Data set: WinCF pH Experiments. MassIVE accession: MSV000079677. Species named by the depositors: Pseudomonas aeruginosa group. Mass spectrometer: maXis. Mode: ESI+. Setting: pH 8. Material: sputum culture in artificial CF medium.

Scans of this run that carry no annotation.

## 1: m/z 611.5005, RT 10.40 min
ProductMz    abundance %
111.1148     12
254.2930     16
268.3067     22
282.3145     100
283.3147     19
355.3109     12
520.5763     17
522.5984     14
538.5981     26
608.6670     20

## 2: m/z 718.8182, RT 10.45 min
ProductMz    abundance %
124.0873     19
184.0735     64
438.5089     59
494.5652     19
510.5667     32
575.5034     43
576.5135     45
577.5224     69
579.5284     27
718.8173     100

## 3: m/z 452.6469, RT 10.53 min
ProductMz    abundance %
111.1501     69
125.1269     95
131.1624     75
141.0979     78
152.0917     72
170.2000     76
185.0724     67
271.3225     100
306.2890     67
333.4012     71

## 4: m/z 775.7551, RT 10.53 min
ProductMz    abundance %
184.1265     84
185.1346     17
267.1632     33
268.1618     16
285.1794     37
295.2374     17
341.2536     19
342.2594     24
510.7059     17
775.7571     100

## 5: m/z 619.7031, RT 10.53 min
ProductMz    abundance %
109.1408     13
124.1210     14
155.1397     13
177.1575     13
261.3042     11
353.3930     12
419.5157     11
543.3220     14
601.7046     15
619.7031     100

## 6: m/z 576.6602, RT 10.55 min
ProductMz    abundance %
117.1199     6
132.1404     10
133.1371     6
207.2417     7
295.2458     6
463.4369     19
488.7222     6
520.7340     8
573.6318     9
576.6589     100

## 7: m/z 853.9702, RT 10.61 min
ProductMz    abundance %
323.2056     100
324.2074     43
362.2647     39
379.2853     40
380.2847     31
439.3244     24
551.6661     23
577.6852     50
851.9667     25
853.9752     58

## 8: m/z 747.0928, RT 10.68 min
ProductMz    abundance %
323.4016     16
339.4082     12
510.7318     13
538.7629     12
546.7039     18
547.7068     12
603.7269     21
605.7462     32
745.0784     40
747.0912     100

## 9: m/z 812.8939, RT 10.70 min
ProductMz    abundance %
147.0284     18
184.1334     100
185.1374     17
279.1801     19
297.1954     64
409.3578     16
465.4376     21
483.4591     15
510.7302     17
635.8313     20

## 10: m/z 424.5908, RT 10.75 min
ProductMz    abundance %
102.1241     66
106.0979     66
123.1661     72
136.1473     73
141.1404     100
152.8407     67
160.1272     74
162.1993     86
179.9916     70
273.0187     72

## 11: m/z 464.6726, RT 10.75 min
ProductMz    abundance %
132.9258     12
150.0539     12
152.1974     11
202.2282     12
242.0027     12
245.1833     11
318.2916     12
347.3224     13
430.4676     11
464.6749     100

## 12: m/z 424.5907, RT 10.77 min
ProductMz    abundance %
92.9932      49
102.1238     87
137.1393     44
155.1544     54
172.2215     100
178.2216     45
183.0204     51
240.2454     45
412.3948     47
413.7161     57

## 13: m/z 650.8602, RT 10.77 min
ProductMz    abundance %
94.0622      58
122.0276     64
125.1328     100
141.1754     68
610.7427     64
614.8263     68
632.8477     86
633.8550     60
647.8456     92
648.9581     66

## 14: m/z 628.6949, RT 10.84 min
ProductMz    abundance %
95.1177      12
109.1144     11
227.2035     13
494.6900     16
496.5897     10
521.7453     15
560.6876     100
560.7524     11
561.6926     35
562.6889     12

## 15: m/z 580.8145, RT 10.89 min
ProductMz    abundance %
174.2010     68
492.7033     76
493.7007     57
510.7160     78
520.7403     100
538.7526     58
577.6292     63
577.7541     51
578.7307     83
578.8398     89

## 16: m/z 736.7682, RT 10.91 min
ProductMz    abundance %
164.0570     16
184.1286     100
253.1631     15
439.3416     19
607.5822     26
608.5825     14
663.6573     18
664.6561     24
734.0775     20
734.8035     17

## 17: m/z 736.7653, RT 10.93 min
ProductMz    abundance %
164.0580     25
175.0882     14
184.1286     100
283.3525     18
551.4866     18
552.4852     14
577.7322     15
607.5842     24
608.5837     19
663.6691     19

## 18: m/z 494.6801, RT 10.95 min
ProductMz    abundance %
328.6837     3
464.6747     3
478.6770     7
479.6787     4
486.9359     4
491.4465     3
491.8221     4
492.3690     4
492.6944     5
494.6812     100

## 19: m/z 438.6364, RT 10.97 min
ProductMz    abundance %
97.1132      68
123.0808     89
127.1479     86
134.1003     85
163.1987     100
175.2014     92
181.1858     73
348.7585     95
436.5355     65
437.0881     65

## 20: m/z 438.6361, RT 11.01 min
ProductMz    abundance %
109.1348     100
112.1439     81
131.0764     75
159.0853     75
301.2744     60
313.3221     82
384.6772     98
386.1877     54
409.9613     94
418.4746     58

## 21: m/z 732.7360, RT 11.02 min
ProductMz    abundance %
134.9744     20
184.1289     100
249.2116     16
478.5670     13
551.4962     17
607.5735     38
657.5724     14
686.6467     17
687.6539     42
688.6486     86

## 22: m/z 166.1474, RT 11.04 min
ProductMz    abundance %
92.0802      7
103.0896     8
107.0930     18
109.1075     7
112.0952     6
121.1254     7
123.1277     6
124.1251     100
125.1275     18
132.1069     7

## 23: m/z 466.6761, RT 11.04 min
ProductMz    abundance %
69.9189      1
138.1733     1
195.0990     1
270.8627     2
404.1280     2
450.6666     2
463.8026     1
464.6541     7
464.6896     1
466.6754     100

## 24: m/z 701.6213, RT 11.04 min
ProductMz    abundance %
124.1216     14
184.1287     100
253.1438     40
253.1938     17
337.3797     15
378.4160     14
685.6520     26
685.9772     15
686.6573     15
701.6152     54

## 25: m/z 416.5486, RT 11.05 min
ProductMz    abundance %
95.1288      100
135.0434     81
184.1277     84
271.2260     90
313.3036     89
319.3252     84
331.2870     79
374.3699     83
402.9857     84
414.3960     79

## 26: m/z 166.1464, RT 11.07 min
ProductMz    abundance %
83.9427      7
96.1003      7
107.0930     13
121.1139     8
122.1224     6
123.1290     19
124.1238     100
125.1237     6
125.1460     9
126.1336     8

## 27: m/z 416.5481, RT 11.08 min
ProductMz    abundance %
95.1135      61
109.1298     48
159.1267     100
205.1633     60
257.2740     61
301.2963     50
314.3516     61
327.7487     58
361.3807     55
372.3436     74

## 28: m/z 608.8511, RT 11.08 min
ProductMz    abundance %
125.1086     42
141.1116     39
482.6735     73
494.6812     54
520.7390     100
521.7415     64
523.7534     40
591.7985     47
606.8242     41
608.8536     60

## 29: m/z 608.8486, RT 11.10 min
ProductMz    abundance %
165.1610     26
355.1671     36
478.5571     22
492.6805     23
520.7334     100
521.7363     42
522.7535     23
538.7521     30
606.8638     45
608.8520     90

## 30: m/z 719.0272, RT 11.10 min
ProductMz    abundance %
184.1246     46
270.1834     17
306.3669     17
575.6731     37
577.6837     41
578.6965     30
663.6368     15
716.8630     21
717.0071     22
719.0275     100

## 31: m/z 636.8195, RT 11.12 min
ProductMz    abundance %
112.1286     26
141.9990     27
157.1395     25
252.7694     25
267.2389     26
331.2898     25
510.7178     48
591.8063     31
634.7698     100
634.9136     40

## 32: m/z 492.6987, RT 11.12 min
ProductMz    abundance %
109.1051     29
119.1248     34
176.1176     32
323.6984     30
443.5316     29
464.3752     38
464.6696     33
478.6808     36
490.6850     100
492.6967     78

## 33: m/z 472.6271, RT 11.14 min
ProductMz    abundance %
112.1534     19
118.1218     14
122.1354     14
132.1403     16
133.1249     20
242.9657     16
468.8441     14
469.6711     44
470.5161     100
470.6645     15

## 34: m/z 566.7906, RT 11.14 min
ProductMz    abundance %
166.1466     34
436.6566     33
464.6598     30
480.6830     41
510.7117     87
520.7370     68
522.7050     44
563.7101     42
564.6833     67
564.7806     100

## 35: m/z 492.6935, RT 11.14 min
ProductMz    abundance %
124.1275     22
162.9740     21
254.7479     23
279.2289     21
330.1497     21
462.2851     21
473.1805     26
478.7192     27
490.6731     43
492.6944     100

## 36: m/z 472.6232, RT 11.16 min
ProductMz    abundance %
116.1028     19
179.1308     14
269.1926     14
345.3012     17
359.3129     13
429.5037     18
462.3712     17
469.6826     39
470.5129     100
470.6607     24

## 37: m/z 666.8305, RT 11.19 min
ProductMz    abundance %
133.1242     21
283.2556     21
483.6578     24
510.7075     100
511.7150     22
630.8041     23
631.8098     45
649.8289     24
656.2789     22
663.9451     35

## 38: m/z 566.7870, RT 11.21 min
ProductMz    abundance %
133.1231     38
280.3442     46
435.1820     38
506.7112     46
510.7104     55
520.7390     97
520.8253     39
564.6934     49
564.8036     100
566.7909     76

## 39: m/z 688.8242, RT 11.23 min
ProductMz    abundance %
124.1226     17
125.0680     18
302.9673     20
309.2212     16
619.6984     22
620.7053     26
685.6353     28
686.6489     34
686.8102     34
688.8225     100

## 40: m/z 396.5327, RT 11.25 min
ProductMz    abundance %
106.0990     88
109.1286     81
123.1536     82
125.1295     81
126.1641     76
133.0731     96
135.1591     80
144.1850     100
176.2129     86
184.1220     81

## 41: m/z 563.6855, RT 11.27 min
ProductMz    abundance %
97.1330      37
121.1366     37
191.2303     39
506.7114     39
520.7313     100
521.7520     39
533.2678     42
560.6656     46
560.7123     75
561.7327     40

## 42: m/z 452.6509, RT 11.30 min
ProductMz    abundance %
111.1492     1
135.1528     1
169.9601     1
213.1752     1
243.7585     1
337.3723     1
382.4369     1
405.3835     1
439.3091     1
452.6508     100

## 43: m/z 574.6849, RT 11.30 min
ProductMz    abundance %
109.1312     9
133.1230     12
208.1945     11
223.1974     11
336.3506     9
391.3686     12
470.3801     10
572.5830     9
572.7558     11
574.6846     100

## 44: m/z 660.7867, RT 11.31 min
ProductMz    abundance %
122.1348     22
133.1243     42
173.1683     20
179.1767     20
297.2258     24
467.6689     30
511.6993     20
658.8010     100
658.9291     28
660.7892     82

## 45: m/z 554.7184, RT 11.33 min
ProductMz    abundance %
311.3856     49
464.6541     28
492.6945     64
493.7028     73
510.7146     29
511.7260     21
534.7190     35
551.7949     29
552.7742     40
554.7200     100

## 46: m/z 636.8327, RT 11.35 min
ProductMz    abundance %
135.1601     52
148.0902     43
265.1191     51
283.3461     49
482.6837     60
511.7233     49
600.8014     45
602.7674     61
634.7994     100
634.9280     68

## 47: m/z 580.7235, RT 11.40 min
ProductMz    abundance %
240.3039     16
252.3034     19
254.3215     100
256.3008     36
264.3127     38
282.3123     16
284.3358     33
520.6548     15
521.6626     16
578.7414     13

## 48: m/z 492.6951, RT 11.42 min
ProductMz    abundance %
84.9766      9
97.1294      18
124.1252     7
205.1828     8
223.2162     8
333.6665     9
447.2388     9
478.6696     9
490.6788     21
492.6961     100

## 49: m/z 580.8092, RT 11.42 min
ProductMz    abundance %
98.1318      24
405.4493     20
464.6519     23
492.6939     100
492.8054     23
493.6996     37
510.7133     24
520.7346     55
521.7397     24
578.6979     28

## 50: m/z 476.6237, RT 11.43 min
ProductMz    abundance %
97.1104      80
135.1534     69
160.1663     86
167.1526     100
193.2139     74
252.3071     59
302.3768     62
375.3258     81
382.1159     86
471.8536     61

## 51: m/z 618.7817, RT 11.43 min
ProductMz    abundance %
109.1380     18
124.1283     40
133.1293     22
153.1102     23
199.9763     21
239.2254     41
510.7485     19
615.6803     32
616.6785     44
618.7794     100

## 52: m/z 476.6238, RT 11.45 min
ProductMz    abundance %
109.1275     62
124.1206     100
137.1506     55
193.1418     55
253.2836     62
259.1806     59
292.2164     59
293.2947     76
300.7159     66
363.4272     64

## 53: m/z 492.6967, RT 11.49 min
ProductMz    abundance %
205.0412     9
211.2682     9
361.1810     10
478.6760     12
478.7665     9
481.7094     9
487.5347     12
490.5376     11
490.6797     29
492.6974     100

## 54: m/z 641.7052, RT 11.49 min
ProductMz    abundance %
283.3471     100
284.3478     32
469.6509     20
510.7184     29
520.7328     25
574.6827     23
574.7383     25
575.7026     22
590.7831     21
641.7034     78

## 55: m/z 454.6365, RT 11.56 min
ProductMz    abundance %
112.1437     5
187.1617     6
252.2712     5
273.2272     5
366.8800     5
399.9308     5
422.3751     5
436.7188     5
452.6577     100
452.7335     9

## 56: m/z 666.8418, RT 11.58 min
ProductMz    abundance %
107.0306     42
124.1307     47
466.6786     50
510.7158     100
558.3671     47
618.8032     48
630.8252     64
631.8105     71
650.8253     60
663.9567     68

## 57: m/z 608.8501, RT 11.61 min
ProductMz    abundance %
335.3544     44
340.4011     54
482.6822     50
520.7382     100
521.7414     53
522.7549     49
606.7128     50
606.8278     79
606.8755     78
608.8463     52

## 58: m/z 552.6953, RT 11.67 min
ProductMz    abundance %
226.2882     97
264.3122     100
270.3205     80
284.3391     51
298.3567     42
311.3454     43
534.6495     84
535.6492     44
550.7216     53
552.6955     100

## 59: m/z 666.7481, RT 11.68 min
ProductMz    abundance %
105.0891     8
163.0319     8
252.3080     23
264.3103     100
265.3145     23
282.3265     22
283.3459     8
630.7231     26
649.7449     11
663.8765     9

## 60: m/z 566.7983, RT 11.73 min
ProductMz    abundance %
163.1542     27
464.6662     55
465.6696     34
478.6867     46
510.7143     40
511.7244     37
520.7440     100
564.7689     38
564.8172     52
566.7975     48

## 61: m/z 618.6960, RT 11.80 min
ProductMz    abundance %
124.1063     18
133.1086     21
166.1203     29
166.1490     19
256.3056     27
280.3039     17
280.3272     20
379.4017     18
480.4286     22
618.6976     100

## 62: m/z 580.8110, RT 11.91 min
ProductMz    abundance %
135.1327     28
311.3879     30
492.6983     100
493.7007     39
520.7345     89
521.7424     30
560.7448     44
562.7595     46
578.7894     30
578.8332     29

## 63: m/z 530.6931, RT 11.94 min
ProductMz    abundance %
130.1412     10
132.1424     10
148.1328     9
157.1837     13
190.1918     9
251.2165     10
367.9805     9
462.3137     9
528.7142     100
530.6923     40

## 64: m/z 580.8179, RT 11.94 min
ProductMz    abundance %
292.3505     37
315.2485     35
492.7072     100
493.7142     81
510.7106     75
510.7239     40
520.7496     83
563.7776     38
578.8331     67
580.8244     38

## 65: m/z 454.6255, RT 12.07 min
ProductMz    abundance %
97.1280      89
107.1145     81
123.1485     81
135.0867     83
253.1599     81
326.1328     88
329.3035     81
349.3336     83
355.3230     100
451.0031     83

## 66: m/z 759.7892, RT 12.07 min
ProductMz    abundance %
184.1249     100
185.1207     6
508.6919     7
552.6638     5
573.6230     5
588.6929     5
647.6431     6
661.7844     4
697.6633     5
759.7860     42

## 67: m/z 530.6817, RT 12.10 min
ProductMz    abundance %
167.1518     15
249.1987     11
325.2964     10
485.5048     9
487.5835     10
528.6095     15
528.6585     10
528.7022     87
529.1052     14
530.6830     100

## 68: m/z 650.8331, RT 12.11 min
ProductMz    abundance %
95.1180      64
101.9551     66
140.1535     71
174.0720     75
177.1703     69
180.9319     64
280.3083     67
634.8340     88
647.8246     66
648.7994     100

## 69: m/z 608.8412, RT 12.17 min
ProductMz    abundance %
125.1042     41
483.6715     44
495.7068     56
509.6957     42
520.7278     100
521.7421     77
539.7512     56
605.7603     46
606.7875     53
606.8698     56

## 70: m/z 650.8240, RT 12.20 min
ProductMz    abundance %
212.2655     71
247.3106     75
283.3561     62
466.6684     61
520.7373     63
591.6553     56
631.8062     100
647.8165     70
647.9117     54
648.7869     86

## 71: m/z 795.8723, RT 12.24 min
ProductMz    abundance %
130.1330     18
227.0148     22
323.3786     18
387.3994     15
508.6943     85
509.6929     100
510.7064     15
522.7367     14
523.7509     17
536.7200     15

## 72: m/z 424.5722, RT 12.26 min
ProductMz    abundance %
95.1136      18
124.1234     18
125.1047     14
132.1389     17
141.1336     15
161.0894     15
172.2187     100
201.2583     15
287.2055     17
297.7562     21

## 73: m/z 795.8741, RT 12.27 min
ProductMz    abundance %
159.0121     11
184.1245     19
219.1808     11
289.3219     13
508.6881     100
509.6958     32
510.6982     22
510.7837     11
627.7052     12
791.9053     11

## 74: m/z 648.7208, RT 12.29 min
ProductMz    abundance %
139.1187     6
211.2379     6
252.3051     11
264.3054     100
265.3082     19
282.3178     20
283.3206     10
284.3373     7
285.3480     8
646.7252     6

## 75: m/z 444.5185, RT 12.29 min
ProductMz    abundance %
128.0997     12
132.1217     14
135.1326     11
161.0436     9
345.2397     9
383.3600     9
433.3760     14
441.3750     9
442.4114     10
444.5209     100

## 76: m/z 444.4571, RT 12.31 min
ProductMz    abundance %
121.0672     13
125.0962     11
137.1361     11
156.1549     12
263.2458     11
287.1445     16
318.1755     10
361.3611     15
414.3406     10
444.4576     100

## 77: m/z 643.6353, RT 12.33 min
ProductMz    abundance %
124.1185     15
138.1116     13
139.1189     17
198.1861     18
264.3032     16
316.3472     14
364.3398     13
510.6519     24
641.6999     19
643.6351     100

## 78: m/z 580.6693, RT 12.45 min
ProductMz    abundance %
254.2979     100
256.2821     13
282.3310     87
283.3311     28
284.3111     17
298.3241     14
492.5789     28
493.5771     13
563.6269     13
578.6862     17

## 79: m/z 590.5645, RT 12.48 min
ProductMz    abundance %
124.0859     22
136.0575     15
282.2890     19
282.3108     20
284.2938     23
471.8037     16
538.5909     24
587.4673     18
588.5580     15
590.5611     100

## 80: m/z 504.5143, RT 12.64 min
ProductMz    abundance %
97.0738      6
124.0928     9
125.1068     6
251.1254     7
295.8690     7
358.8965     8
459.2776     6
501.3369     6
502.5152     9
504.5136     100

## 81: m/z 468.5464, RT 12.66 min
ProductMz    abundance %
226.2706     12
240.2805     16
241.2887     9
254.3020     10
255.3034     17
268.3156     6
272.3095     6
450.5365     15
466.5673     100
468.5482     47

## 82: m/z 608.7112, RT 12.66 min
ProductMz    abundance %
254.2936     8
265.2854     9
282.3360     100
283.3377     11
284.3157     10
520.6130     13
521.6205     9
590.6706     10
606.6863     10
608.7109     13

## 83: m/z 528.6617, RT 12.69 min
ProductMz    abundance %
132.1310     18
144.1451     14
179.1511     14
197.1184     13
494.7522     16
507.6809     30
525.6925     100
525.7877     13
526.6850     21
528.6613     40

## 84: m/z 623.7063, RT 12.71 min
ProductMz    abundance %
240.3042     9
252.3022     19
254.3213     16
255.3218     9
264.3043     100
265.3091     26
282.3185     43
282.3535     14
283.3226     11
285.3349     9

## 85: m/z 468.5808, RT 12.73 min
ProductMz    abundance %
137.1504     23
199.2543     23
206.1288     24
226.2872     83
240.3023     45
244.2959     25
254.3204     100
255.3204     33
258.3144     42
268.3383     40

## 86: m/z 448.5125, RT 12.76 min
ProductMz    abundance %
96.0986      10
98.0868      12
99.0222      11
124.1056     11
135.0165     10
153.1106     10
209.1274     11
244.1092     11
363.2490     11
448.5146     100

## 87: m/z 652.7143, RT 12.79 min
ProductMz    abundance %
125.1490     15
252.3042     32
262.2907     25
264.3051     100
265.3100     24
268.3383     16
282.3192     28
537.6631     19
538.6747     17
604.7050     16

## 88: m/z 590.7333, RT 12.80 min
ProductMz    abundance %
107.1129     11
131.1216     12
138.0144     11
242.0836     13
313.3614     10
331.3825     11
538.7461     19
579.5528     12
587.7681     12
590.7329     100

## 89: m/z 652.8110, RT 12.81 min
ProductMz    abundance %
123.1591     41
255.2498     37
262.3284     66
266.3329     46
510.7043     63
524.7390     37
536.7298     100
604.7698     41
605.7645     39
616.7808     71

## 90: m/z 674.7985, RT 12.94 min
ProductMz    abundance %
122.1403     15
266.3153     16
339.4173     16
353.1682     19
359.3976     20
605.6876     24
606.6783     15
659.8331     15
672.8202     23
674.7987     100

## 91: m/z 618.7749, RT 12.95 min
ProductMz    abundance %
167.1529     25
237.1774     24
282.3540     39
283.3497     25
291.3129     25
317.3785     31
481.2738     26
492.6824     39
616.7531     34
618.7792     100

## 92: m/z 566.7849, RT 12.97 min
ProductMz    abundance %
132.1394     21
153.0058     23
300.3729     31
464.6509     22
506.7021     33
510.7089     39
520.7278     39
521.7348     26
564.7723     100
566.7876     72

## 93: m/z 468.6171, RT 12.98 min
ProductMz    abundance %
111.1407     58
123.1409     100
135.0414     67
141.1880     62
226.8403     57
259.1770     59
313.2142     60
335.2115     65
375.3317     71
451.5538     91

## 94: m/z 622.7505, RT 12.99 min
ProductMz    abundance %
264.3265     100
264.8600     7
265.3294     23
282.3421     39
283.3522     8
520.7009     13
521.6942     9
536.7111     8
619.7355     8
620.7651     10

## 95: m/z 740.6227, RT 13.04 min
ProductMz    abundance %
120.9816     28
164.0312     100
441.3026     17
598.5660     23
599.5808     26
601.6008     35
603.6248     30
697.5805     28
738.5955     25
740.6190     43

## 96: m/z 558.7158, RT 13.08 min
ProductMz    abundance %
96.1044      13
125.1040     16
217.2029     13
221.1765     13
262.1712     15
375.4157     15
498.0682     14
542.6751     12
556.7319     65
558.7153     100

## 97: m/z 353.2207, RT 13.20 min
ProductMz    abundance %
124.0883     28
125.0010     36
148.0864     49
184.0699     28
189.1151     12
213.1113     16
228.9628     12
230.1402     100
231.1376     29
264.2644     40

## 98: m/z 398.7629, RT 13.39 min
ProductMz    abundance %
163.0152     62
186.0482     36
204.9338     38
320.1910     43
321.2108     58
335.1591     41
337.2067     100
338.2072     37
339.2182     66
357.2310     42
